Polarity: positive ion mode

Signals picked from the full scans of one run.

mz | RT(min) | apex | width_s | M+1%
239.966 | 1.85 | 4.0e3 | 7 | -
167.011 | 1.85 | 1.1e4 | 23 | -
434.190 | 1.86 | 6.3e3 | 2 | 19
218.974 | 1.86 | 4.9e3 | 10 | -
630.084 | 1.87 | 2.6e4 | 2 | 19
334.520 | 1.87 | 1.3e4 | 2 | -
668.029 | 1.87 | 9.8e3 | 2 | -
374.012 | 1.87 | 3.5e3 | 2 | -
346.033 | 1.87 | 2.8e4 | 2 | 23
355.038 | 1.87 | 2.3e4 | 2 | 23
542.067 | 1.87 | 2.2e4 | 2 | 16
327.060 | 1.87 | 2.0e4 | 2 | 25
136.062 | 1.87 | 1.4e4 | 3 | -
653.109 | 1.87 | 1.4e4 | 2 | -
278.071 | 1.87 | 6.9e3 | 2 | 26
388.008 | 1.87 | 6.9e3 | 2 | -
397.014 | 1.87 | 5.7e3 | 2 | 34
263.354 | 1.87 | 5.0e3 | 2 | 26
383.010 | 1.87 | 4.3e3 | 3 | -
257.979 | 1.87 | 4.2e3 | 3 | -
652.065 | 1.87 | 4.0e3 | 3 | -
112.050 | 1.88 | 2.2e4 | 3 | -
330.057 | 1.88 | 4.7e3 | 7 | -
324.057 | 1.88 | 4.0e3 | 2 | -
354.030 | 1.88 | 2.6e4 | 2 | -
669.106 | 1.88 | 2.1e4 | 2 | 19
335.057 | 1.88 | 8.2e3 | 2 | 24
556.004 | 1.88 | 8.1e3 | 2 | -
153.040 | 1.88 | 6.4e3 | 2 | -
518.057 | 1.88 | 6.3e3 | 2 | 22
354.530 | 1.88 | 5.4e3 | 2 | -
363.034 | 1.88 | 5.4e3 | 2 | -
490.577 | 1.88 | 3.8e3 | 3 | -
124.086 | 1.88 | 3.8e3 | 6 | -
405.011 | 1.88 | 3.6e3 | 2 | 75
479.581 | 1.89 | 2.3e4 | 2 | 43
462.006 | 1.89 | 3.7e3 | 2 | -
239.969 | 1.89 | 3.4e3 | 3 | -
498.555 | 1.89 | 1.3e4 | 2 | 43
517.528 | 1.89 | 4.3e3 | 2 | -
310.176 | 1.90 | 9.2e3 | 7 | 19
254.161 | 1.90 | 6.3e3 | 2 | -
493.292 | 1.90 | 4.0e3 | 2 | -
506.546 | 1.90 | 3.6e3 | 2 | 41
654.096 | 1.90 | 2.1e4 | 3 | 21
346.527 | 1.90 | 7.7e3 | 2 | -
333.991 | 1.90 | 7.0e3 | 3 | -
263.068 | 1.90 | 6.9e3 | 2 | -
355.530 | 1.90 | 5.4e3 | 2 | -
487.043 | 1.90 | 5.2e3 | 3 | -
692.043 | 1.90 | 4.4e3 | 2 | -
655.096 | 1.90 | 4.3e3 | 2 | -
397.507 | 1.90 | 3.3e3 | 2 | -
250.038 | 1.91 | 3.1e4 | 2 | 12
95.049 | 1.91 | 3.1e4 | 2 | 6
118.064 | 1.91 | 2.3e4 | 2 | -
149.058 | 1.91 | 1.9e4 | 3 | 10
120.336 | 1.91 | 1.4e4 | 1 | -
102.046 | 1.91 | 1.1e4 | 2 | -
91.053 | 1.91 | 9.7e3 | 2 | 11
267.029 | 1.91 | 9.6e3 | 3 | -
369.111 | 1.91 | 9.2e3 | 2 | -
119.072 | 1.91 | 8.5e3 | 2 | -
188.067 | 1.91 | 6.5e3 | 2 | -
93.068 | 1.91 | 6.5e3 | 2 | -
302.001 | 1.91 | 5.9e3 | 3 | -
487.038 | 1.91 | 5.7e3 | 2 | -
486.285 | 1.91 | 5.1e3 | 2 | 54
234.059 | 1.91 | 5.0e3 | 2 | -
204.034 | 1.91 | 4.9e3 | 2 | -
77.038 | 1.91 | 4.9e3 | 3 | -
210.050 | 1.91 | 4.0e3 | 3 | -
468.068 | 1.91 | 4.0e3 | 4 | -
246.206 | 1.91 | 5.3e3 | 3 | -
339.067 | 1.91 | 4.8e3 | 4 | 21
294.537 | 1.92 | 5.1e3 | 2 | -
510.563 | 1.92 | 4.6e3 | 3 | 40
550.118 | 1.92 | 9.2e3 | 2 | 17
491.586 | 1.92 | 8.0e3 | 2 | 31
439.598 | 1.92 | 7.0e3 | 2 | -
458.572 | 1.92 | 3.7e3 | 2 | -
499.582 | 1.92 | 3.4e3 | 3 | -
589.138 | 1.93 | 1.4e4 | 2 | 17
573.145 | 1.93 | 1.0e4 | 2 | -
314.048 | 1.93 | 7.0e3 | 2 | -
476.037 | 1.93 | 5.6e3 | 2 | -
315.054 | 1.93 | 4.2e3 | 2 | -
367.151 | 1.93 | 1.8e4 | 3 | 17
306.051 | 1.93 | 1.2e4 | 2 | 23
462.101 | 1.93 | 8.4e3 | 2 | 16
480.072 | 1.93 | 4.2e3 | 3 | 44
447.060 | 1.93 | 3.4e3 | 2 | -
499.047 | 1.93 | 3.4e3 | 4 | -
336.070 | 1.94 | 3.2e4 | 2 | 11
367.147 | 1.94 | 1.8e4 | 3 | 18
617.205 | 1.94 | 1.4e4 | 2 | -
244.165 | 1.94 | 7.1e3 | 3 | -
440.092 | 1.94 | 6.7e3 | 3 | 33
357.247 | 1.94 | 4.6e3 | 2 | -
490.282 | 1.94 | 3.8e3 | 2 | 51
483.271 | 1.94 | 5.9e3 | 2 | 45
385.717 | 1.94 | 4.0e3 | 2 | 53
323.069 | 1.95 | 7.3e3 | 2 | -
467.060 | 1.95 | 3.8e3 | 2 | -
593.301 | 1.95 | 3.5e3 | 2 | 34
459.600 | 1.96 | 6.8e3 | 2 | 42
478.575 | 1.96 | 4.1e3 | 2 | -
240.102 | 1.96 | 8.7e3 | 3 | -
263.596 | 1.97 | 2.8e4 | 2 | -
574.128 | 1.97 | 2.1e4 | 2 | 18
306.543 | 1.97 | 1.0e4 | 2 | 26
346.964 | 1.97 | 4.3e3 | 2 | 31
315.547 | 1.97 | 4.3e3 | 2 | -
176.065 | 1.97 | 3.7e3 | 2 | 25
526.182 | 1.97 | 3.6e3 | 2 | -
347.215 | 1.97 | 3.5e3 | 2 | -
299.081 | 1.97 | 3.3e3 | 2 | -
305.087 | 1.98 | 8.1e3 | 2 | -
600.469 | 1.98 | 4.5e3 | 2 | -
600.268 | 1.98 | 3.3e3 | 3 | -
590.124 | 1.98 | 7.9e3 | 2 | 23
408.221 | 1.98 | 5.6e3 | 2 | 44
328.695 | 1.98 | 4.4e3 | 2 | -
314.539 | 1.98 | 4.1e3 | 2 | -
265.080 | 1.99 | 8.6e3 | 2 | -
534.213 | 1.99 | 6.5e3 | 2 | 48
523.227 | 1.99 | 5.7e3 | 2 | 50
282.119 | 1.99 | 5.3e3 | 2 | -
509.218 | 1.99 | 4.8e3 | 2 | 51
236.999 | 2.01 | 3.6e3 | 5 | -
88.953 | 2.02 | 2.0e4 | 2 | -
198.941 | 2.02 | 1.4e4 | 1 | -
188.920 | 2.02 | 9.8e3 | 1 | -
280.099 | 2.02 | 7.9e3 | 2 | -
231.907 | 2.02 | 7.6e3 | 15 | -
350.834 | 2.02 | 7.3e3 | 2 | -
77.037 | 2.02 | 5.6e3 | 3 | -
337.200 | 2.02 | 5.5e3 | 3 | -
257.975 | 2.02 | 6.1e3 | 14 | -
154.990 | 2.02 | 6.0e3 | 165 | -
176.554 | 2.02 | 4.7e3 | 162 | -
241.976 | 2.02 | 3.4e3 | 11 | -
407.160 | 2.03 | 6.8e3 | 3 | -
381.719 | 2.03 | 3.4e3 | 1 | -
315.677 | 2.04 | 4.0e3 | 2 | 49
255.945 | 2.04 | 1.0e4 | 4 | -
427.225 | 2.04 | 9.0e3 | 3 | -
279.092 | 2.05 | 5.8e3 | 4 | -
129.979 | 2.05 | 3.9e3 | 33 | -
247.128 | 2.06 | 9.1e3 | 2 | -
255.598 | 2.06 | 8.8e3 | 2 | -
438.743 | 2.06 | 5.1e3 | 2 | -
236.999 | 2.06 | 3.6e3 | 4 | -
295.127 | 2.07 | 4.3e3 | 2 | -
298.040 | 2.08 | 5.8e3 | 5 | 16
218.151 | 2.09 | 6.3e3 | 4 | -
118.122 | 2.09 | 6.2e3 | 22 | -
417.713 | 2.09 | 4.1e3 | 2 | 39
302.193 | 2.10 | 3.8e3 | 3 | -
172.070 | 2.10 | 4.9e3 | 2 | -
218.974 | 2.10 | 4.7e3 | 49 | -
181.070 | 2.11 | 5.9e3 | 2 | -
129.535 | 2.11 | 3.4e3 | 2 | -
138.540 | 2.11 | 3.4e3 | 2 | -
220.117 | 2.11 | 2.6e4 | 2 | -
195.121 | 2.11 | 1.2e4 | 2 | -
233.077 | 2.11 | 9.9e3 | 2 | -
242.097 | 2.11 | 6.9e3 | 2 | -
217.369 | 2.11 | 6.2e3 | 1 | -
424.721 | 2.11 | 4.6e3 | 2 | 44
150.048 | 2.11 | 3.7e3 | 2 | -
70.012 | 2.12 | 5.0e3 | 117 | -
117.036 | 2.12 | 3.3e3 | 2 | -
239.966 | 2.12 | 5.0e3 | 4 | -
252.071 | 2.13 | 7.3e3 | 2 | -
300.688 | 2.14 | 4.1e3 | 2 | 40
247.128 | 2.15 | 2.9e4 | 2 | 10
424.196 | 2.15 | 6.6e3 | 2 | -
201.123 | 2.15 | 5.5e3 | 3 | -
229.118 | 2.15 | 3.8e3 | 2 | -
257.975 | 2.16 | 5.6e3 | 6 | -
431.532 | 2.17 | 1.1e4 | 2 | 70
635.806 | 2.17 | 5.0e3 | 2 | 59
255.942 | 2.17 | 1.1e4 | 2 | -
298.043 | 2.18 | 5.5e3 | 9 | -
236.070 | 2.18 | 5.7e3 | 8 | -
168.023 | 2.19 | 3.8e3 | 22 | -
408.884 | 2.19 | 3.4e3 | 2 | 57
207.110 | 2.20 | 2.1e4 | 2 | 9
98.535 | 2.20 | 5.5e3 | 2 | -
201.041 | 2.20 | 1.1e4 | 2 | -
218.151 | 2.20 | 6.8e3 | 6 | 14
334.159 | 2.22 | 4.7e3 | 2 | 18
173.080 | 2.22 | 5.6e3 | 2 | -
239.966 | 2.22 | 5.4e3 | 3 | -
446.261 | 2.22 | 5.0e3 | 2 | -
195.062 | 2.22 | 3.7e3 | 2 | -
593.327 | 2.22 | 3.7e3 | 2 | -
417.244 | 2.23 | 2.0e4 | 2 | 18
517.261 | 2.23 | 5.1e3 | 2 | 23
